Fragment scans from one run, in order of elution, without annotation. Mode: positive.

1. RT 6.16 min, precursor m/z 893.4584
<278.9275, 340>,
<296.9402, 187>,
<299.2480, 987>,
<300.2498, 180>,
<423.1849, 129>,
<441.1940, 87>,
<577.1885, 287>,
<595.2021, 1000>,
<596.2060, 235>,
<893.4574, 548>

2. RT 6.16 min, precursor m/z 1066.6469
<706.4497, 30>,
<724.4561, 30>,
<729.4263, 46>,
<915.4520, 38>,
<1048.6365, 50>,
<1049.6467, 45>,
<1063.5642, 87>,
<1063.6255, 32>,
<1064.5750, 39>,
<1066.6505, 1000>

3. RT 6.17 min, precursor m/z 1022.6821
<227.1604, 365>,
<328.1778, 297>,
<338.2226, 390>,
<441.2657, 546>,
<451.3107, 251>,
<469.3224, 423>,
<582.4106, 361>,
<685.4510, 1000>,
<686.4531, 435>,
<1022.6816, 768>

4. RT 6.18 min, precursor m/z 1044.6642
<173.0015, 9>,
<299.0409, 10>,
<501.0908, 6>,
<707.4308, 10>,
<708.4394, 5>,
<725.5175, 6>,
<1041.5814, 39>,
<1042.5865, 28>,
<1044.6636, 1000>

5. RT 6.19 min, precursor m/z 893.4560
<278.9284, 314>,
<296.9392, 218>,
<299.2475, 897>,
<300.2509, 159>,
<515.2315, 165>,
<577.1873, 258>,
<578.1950, 117>,
<595.2023, 1000>,
<596.2061, 214>,
<893.4594, 535>

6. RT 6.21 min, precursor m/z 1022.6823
<127.0157, 379>,
<173.0018, 606>,
<299.0417, 378>,
<441.2680, 596>,
<443.0847, 316>,
<469.3202, 307>,
<582.4098, 339>,
<685.4512, 1000>,
<686.4559, 338>,
<1022.6795, 781>

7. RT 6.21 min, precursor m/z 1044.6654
<127.0172, 19>,
<173.0031, 28>,
<299.0456, 24>,
<407.0752, 21>,
<725.5201, 76>,
<888.5669, 20>,
<915.4451, 19>,
<1041.5768, 199>,
<1042.5955, 97>,
<1044.6641, 1000>

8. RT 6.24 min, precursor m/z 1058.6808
<707.4302, 9>,
<814.5034, 6>,
<1058.6819, 1000>

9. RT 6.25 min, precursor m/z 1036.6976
<227.1604, 361>,
<328.1777, 243>,
<352.2407, 321>,
<441.2664, 473>,
<465.3281, 234>,
<483.3388, 341>,
<596.4256, 297>,
<685.4507, 1000>,
<686.4532, 372>,
<1036.6976, 802>

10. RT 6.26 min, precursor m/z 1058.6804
<1058.6803, 1000>

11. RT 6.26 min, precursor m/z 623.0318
<331.9438, 129>,
<393.9633, 235>,
<413.9714, 136>,
<415.9676, 151>,
<455.9827, 201>,
<475.9900, 251>,
<477.9857, 402>,
<540.0040, 1000>,
<558.0149, 344>,
<623.0320, 859>

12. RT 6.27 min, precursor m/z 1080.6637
<729.4153, 19>,
<738.4892, 15>,
<1058.6865, 34>,
<1059.6937, 30>,
<1062.6442, 47>,
<1063.6580, 47>,
<1080.6633, 1000>

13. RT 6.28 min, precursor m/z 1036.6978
<227.1606, 304>,
<328.1794, 219>,
<352.2402, 294>,
<441.2663, 447>,
<465.3276, 230>,
<483.3392, 296>,
<596.4268, 292>,
<685.4505, 1000>,
<686.4537, 387>,
<1036.6964, 824>

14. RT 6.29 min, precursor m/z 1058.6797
<707.4344, 6>,
<814.4965, 6>,
<1058.6799, 1000>

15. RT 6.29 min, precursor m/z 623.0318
<393.9637, 214>,
<413.9709, 156>,
<415.9659, 128>,
<455.9834, 216>,
<475.9894, 239>,
<477.9854, 376>,
<540.0040, 1000>,
<541.0062, 107>,
<558.0149, 338>,
<623.0315, 813>

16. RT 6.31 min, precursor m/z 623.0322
<331.9438, 131>,
<393.9644, 260>,
<413.9692, 158>,
<415.9657, 146>,
<455.9825, 208>,
<475.9900, 237>,
<477.9851, 397>,
<540.0038, 1000>,
<558.0143, 337>,
<623.0327, 778>

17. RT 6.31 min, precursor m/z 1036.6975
<227.1600, 319>,
<342.1935, 198>,
<352.2425, 278>,
<441.2650, 493>,
<465.3291, 204>,
<483.3408, 324>,
<596.4260, 257>,
<685.4511, 1000>,
<686.4537, 337>,
<1036.6952, 714>

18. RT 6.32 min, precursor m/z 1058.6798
<299.2434, 8>,
<510.4487, 5>,
<573.2302, 6>,
<707.4227, 8>,
<814.5002, 7>,
<871.4650, 5>,
<915.4307, 8>,
<945.5999, 8>,
<1056.6229, 7>,
<1058.6803, 1000>

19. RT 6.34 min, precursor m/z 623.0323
<331.9451, 139>,
<393.9636, 246>,
<413.9705, 162>,
<415.9659, 152>,
<455.9823, 223>,
<475.9901, 223>,
<477.9849, 402>,
<540.0036, 1000>,
<558.0151, 314>,
<623.0311, 883>

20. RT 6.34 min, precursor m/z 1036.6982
<227.1617, 266>,
<328.1764, 270>,
<370.2516, 210>,
<441.2663, 505>,
<465.3314, 186>,
<483.3393, 258>,
<596.4208, 257>,
<685.4529, 1000>,
<686.4537, 448>,
<1036.6976, 844>

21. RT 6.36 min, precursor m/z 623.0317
<331.9450, 123>,
<393.9642, 233>,
<413.9706, 165>,
<415.9673, 137>,
<455.9832, 210>,
<475.9901, 227>,
<477.9854, 398>,
<540.0044, 1000>,
<558.0150, 344>,
<623.0317, 752>

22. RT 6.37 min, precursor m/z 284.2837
<71.0559, 36>,
<74.0321, 32>,
<83.0560, 42>,
<86.0320, 46>,
<88.0490, 67>,
<102.0656, 139>,
<284.2820, 1000>

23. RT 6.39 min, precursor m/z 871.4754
<256.9466, 76>,
<274.9571, 733>,
<299.2474, 1000>,
<300.2504, 164>,
<348.9997, 53>,
<555.2125, 64>,
<573.2189, 965>,
<574.2216, 257>,
<575.2253, 49>,
<871.4759, 177>

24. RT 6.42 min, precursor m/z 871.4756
<256.9442, 106>,
<274.9574, 707>,
<299.2477, 938>,
<300.2512, 176>,
<348.9950, 43>,
<555.2090, 53>,
<573.2188, 1000>,
<574.2229, 253>,
<575.2203, 54>,
<871.4726, 145>

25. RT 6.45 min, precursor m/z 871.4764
<194.9867, 38>,
<256.9453, 104>,
<274.9575, 717>,
<299.2473, 1000>,
<300.2500, 189>,
<555.2062, 84>,
<573.2190, 969>,
<574.2227, 260>,
<575.2250, 54>,
<871.4737, 200>

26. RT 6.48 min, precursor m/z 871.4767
<256.9456, 106>,
<274.9569, 605>,
<299.2474, 912>,
<300.2504, 176>,
<348.9981, 56>,
<555.2045, 61>,
<573.2186, 1000>,
<574.2236, 243>,
<575.2228, 68>,
<871.4767, 197>

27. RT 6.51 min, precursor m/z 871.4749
<256.9445, 93>,
<274.9571, 589>,
<299.2475, 898>,
<300.2501, 146>,
<348.9954, 40>,
<555.2089, 59>,
<573.2186, 1000>,
<574.2230, 268>,
<575.2234, 63>,
<871.4762, 174>

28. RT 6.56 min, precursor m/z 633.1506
<225.0430, 14>,
<286.0009, 15>,
<286.9927, 21>,
<300.0515, 18>,
<355.0607, 30>,
<357.0578, 50>,
<431.0848, 14>,
<631.4285, 16>,
<631.4648, 17>,
<633.1497, 1000>

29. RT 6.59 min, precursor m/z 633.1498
<224.0490, 27>,
<225.0269, 39>,
<284.9991, 39>,
<299.0528, 44>,
<301.0510, 42>,
<357.0595, 75>,
<358.0578, 36>,
<361.0174, 28>,
<631.4363, 31>,
<633.1508, 1000>

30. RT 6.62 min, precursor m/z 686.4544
<163.9881, 65>,
<194.9854, 148>,
<299.2472, 185>,
<509.4482, 39>,
<523.4694, 54>,
<531.4380, 52>,
<535.4689, 1000>,
<536.4731, 263>,
<629.4123, 54>,
<686.4481, 611>

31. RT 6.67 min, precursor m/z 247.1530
<83.0326, 32>,
<107.0355, 100>,
<120.0563, 59>,
<124.0639, 1000>,
<125.0679, 42>,
<148.0652, 112>,
<154.0548, 54>,
<165.0938, 79>,
<189.0956, 25>

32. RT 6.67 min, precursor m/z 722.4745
<181.9771, 741>,
<401.1982, 92>,
<423.1819, 150>,
<480.2429, 103>,
<551.4985, 339>,
<552.5060, 156>,
<665.4138, 313>,
<666.4181, 151>,
<685.4365, 198>,
<722.4745, 1000>

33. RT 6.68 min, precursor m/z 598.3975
<123.0571, 12>,
<311.2906, 12>,
<312.3193, 28>,
<421.2274, 12>,
<595.3051, 18>,
<595.4005, 22>,
<595.5873, 20>,
<596.3480, 15>,
<596.5951, 46>,
<598.3970, 1000>

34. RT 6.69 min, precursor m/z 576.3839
<89.0328, 12>,
<133.0630, 12>,
<222.1084, 12>,
<235.1107, 11>,
<237.0945, 13>,
<573.3049, 17>,
<573.4449, 30>,
<574.2927, 11>,
<574.4423, 14>,
<576.3840, 1000>

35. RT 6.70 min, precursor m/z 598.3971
<95.0624, 12>,
<124.9983, 12>,
<158.9452, 16>,
<299.2507, 14>,
<311.2866, 37>,
<312.3048, 13>,
<595.2999, 25>,
<595.3468, 14>,
<596.6030, 62>,
<598.3951, 1000>

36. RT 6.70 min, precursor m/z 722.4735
<181.9773, 742>,
<401.2007, 155>,
<423.1866, 271>,
<424.1868, 81>,
<551.4971, 303>,
<665.4128, 311>,
<666.4184, 152>,
<685.4348, 203>,
<686.4390, 105>,
<722.4744, 1000>

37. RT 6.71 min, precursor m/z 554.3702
<200.9322, 14>,
<229.1385, 25>,
<311.2850, 14>,
<550.6249, 36>,
<551.3079, 15>,
<551.5032, 81>,
<551.6312, 186>,
<552.5025, 27>,
<552.6348, 33>,
<554.3696, 1000>

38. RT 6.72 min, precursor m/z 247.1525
<83.0329, 33>,
<103.0290, 22>,
<107.0358, 139>,
<120.0576, 69>,
<124.0633, 1000>,
<125.0662, 52>,
<148.0651, 228>,
<154.0540, 57>,
<165.0933, 64>,
<206.1245, 21>

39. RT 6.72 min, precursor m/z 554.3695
<229.1409, 19>,
<550.6248, 24>,
<551.2855, 17>,
<551.3466, 18>,
<551.5051, 35>,
<551.6306, 161>,
<552.3578, 17>,
<552.5030, 34>,
<552.6341, 45>,
<554.3696, 1000>

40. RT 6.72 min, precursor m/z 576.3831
<95.0605, 14>,
<137.0355, 15>,
<367.1617, 14>,
<443.2612, 14>,
<573.3074, 25>,
<573.4084, 25>,
<573.4470, 45>,
<573.4855, 34>,
<574.4576, 37>,
<576.3834, 1000>

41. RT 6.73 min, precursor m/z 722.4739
<181.9769, 586>,
<401.1995, 131>,
<423.1814, 236>,
<480.2408, 85>,
<551.5008, 224>,
<552.5028, 94>,
<665.4146, 292>,
<666.4179, 149>,
<685.4335, 157>,
<722.4737, 1000>

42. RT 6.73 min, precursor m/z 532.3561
<133.0673, 16>,
<137.0368, 15>,
<282.2664, 14>,
<305.1242, 14>,
<363.1675, 14>,
<377.1803, 14>,
<495.3029, 70>,
<529.4078, 26>,
<530.4120, 18>,
<532.3562, 1000>

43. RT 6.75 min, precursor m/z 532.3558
<282.2638, 23>,
<284.2568, 16>,
<377.1765, 22>,
<417.2418, 26>,
<473.3155, 17>,
<495.2964, 260>,
<496.3088, 23>,
<529.4115, 50>,
<530.4310, 45>,
<532.3559, 1000>

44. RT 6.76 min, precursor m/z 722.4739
<181.9774, 727>,
<199.9878, 74>,
<401.1995, 115>,
<423.1815, 203>,
<480.2434, 92>,
<551.5011, 292>,
<665.4160, 325>,
<666.4231, 112>,
<685.4351, 203>,
<722.4721, 1000>

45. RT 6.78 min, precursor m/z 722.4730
<181.9777, 567>,
<199.9893, 100>,
<401.2023, 135>,
<423.1830, 208>,
<551.5025, 215>,
<665.4118, 225>,
<666.4180, 91>,
<685.4368, 278>,
<686.4371, 105>,
<722.4717, 1000>

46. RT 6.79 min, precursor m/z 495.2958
<158.9418, 45>,
<237.0959, 46>,
<275.1477, 38>,
<309.1514, 39>,
<441.2116, 68>,
<493.2252, 107>,
<493.3535, 50>,
<495.2977, 1000>

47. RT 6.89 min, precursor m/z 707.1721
<120.9430, 36>,
<194.9853, 73>,
<299.2474, 54>,
<357.0646, 38>,
<526.4783, 53>,
<535.4706, 71>,
<537.4827, 86>,
<549.4886, 50>,
<557.4506, 49>,
<707.1706, 1000>

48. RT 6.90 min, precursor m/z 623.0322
<331.9445, 166>,
<393.9641, 236>,
<413.9713, 168>,
<415.9672, 140>,
<455.9832, 232>,
<475.9897, 268>,
<477.9854, 420>,
<540.0037, 1000>,
<558.0146, 328>,
<623.0311, 744>

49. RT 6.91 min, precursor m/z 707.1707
<299.0498, 21>,
<299.2477, 36>,
<357.0598, 34>,
<359.0236, 22>,
<361.0202, 23>,
<535.4751, 23>,
<537.4849, 59>,
<549.4836, 36>,
<557.4467, 28>,
<707.1706, 1000>

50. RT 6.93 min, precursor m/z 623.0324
<331.9453, 133>,
<393.9641, 218>,
<413.9708, 149>,
<415.9664, 107>,
<455.9818, 174>,
<475.9893, 216>,
<477.9854, 338>,
<540.0040, 1000>,
<558.0157, 320>,
<623.0319, 710>

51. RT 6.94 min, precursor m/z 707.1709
<194.9851, 97>,
<299.2466, 90>,
<356.0585, 62>,
<535.4680, 78>,
<537.4920, 109>,
<538.4879, 57>,
<549.4849, 189>,
<550.4890, 84>,
<655.4297, 60>,
<707.1697, 1000>

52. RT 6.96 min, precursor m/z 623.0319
<351.9515, 116>,
<393.9633, 234>,
<413.9700, 136>,
<415.9663, 133>,
<455.9823, 198>,
<475.9902, 258>,
<477.9859, 368>,
<540.0040, 1000>,
<558.0149, 330>,
<623.0318, 881>

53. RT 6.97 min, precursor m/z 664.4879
<283.2519, 164>,
<439.1983, 305>,
<495.2648, 1000>,
<496.2658, 243>,
<509.4543, 170>,
<523.4697, 411>,
<524.4684, 165>,
<551.3283, 616>,
<552.3286, 175>,
<607.3944, 214>

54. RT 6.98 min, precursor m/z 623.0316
<331.9459, 122>,
<393.9637, 262>,
<413.9709, 141>,
<415.9674, 184>,
<455.9834, 200>,
<475.9884, 261>,
<477.9861, 399>,
<540.0046, 1000>,
<558.0145, 323>,
<623.0314, 894>

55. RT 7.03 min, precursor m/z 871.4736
<274.9572, 629>,
<299.2468, 1000>,
<300.2508, 216>,
<523.4701, 240>,
<573.2203, 923>,
<574.2242, 232>,
<643.4337, 316>,
<700.4894, 272>,
<722.4757, 401>,
<871.4711, 281>

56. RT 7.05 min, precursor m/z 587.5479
<177.1087, 24>,
<195.0788, 23>,
<235.1200, 27>,
<437.1934, 30>,
<519.2603, 62>,
<558.0082, 49>,
<585.3043, 44>,
<585.4297, 42>,
<585.4819, 37>,
<587.5497, 1000>

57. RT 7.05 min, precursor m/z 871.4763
<274.9556, 609>,
<299.2481, 899>,
<300.2505, 223>,
<545.4497, 249>,
<573.2184, 1000>,
<574.2196, 238>,
<643.4344, 354>,
<700.4932, 282>,
<722.4707, 586>,
<871.4758, 303>

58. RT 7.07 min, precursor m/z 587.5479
<137.0325, 16>,
<181.0631, 13>,
<310.2971, 20>,
<519.2604, 39>,
<558.0095, 19>,
<585.3743, 14>,
<585.4354, 67>,
<585.4794, 27>,
<587.5476, 1000>

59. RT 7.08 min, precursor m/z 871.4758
<274.9569, 476>,
<299.2479, 1000>,
<300.2497, 170>,
<545.4523, 192>,
<573.2191, 895>,
<574.2244, 244>,
<643.4304, 313>,
<700.4898, 215>,
<722.4714, 489>,
<871.4744, 278>

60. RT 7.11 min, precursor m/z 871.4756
<274.9578, 586>,
<299.2463, 879>,
<523.4688, 263>,
<545.4485, 242>,
<573.2186, 1000>,
<574.2231, 335>,
<643.4312, 238>,
<700.4899, 288>,
<722.4737, 579>,
<871.4799, 231>

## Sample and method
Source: Staphylococcus sp.
MS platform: impact HD
Run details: extract: SPE HLB, 100% MeOH elution; material: culture extract of skin isolate; medium: TSB; setting: human skin isolate
Dataset: Human Skin Microbiome Isolates
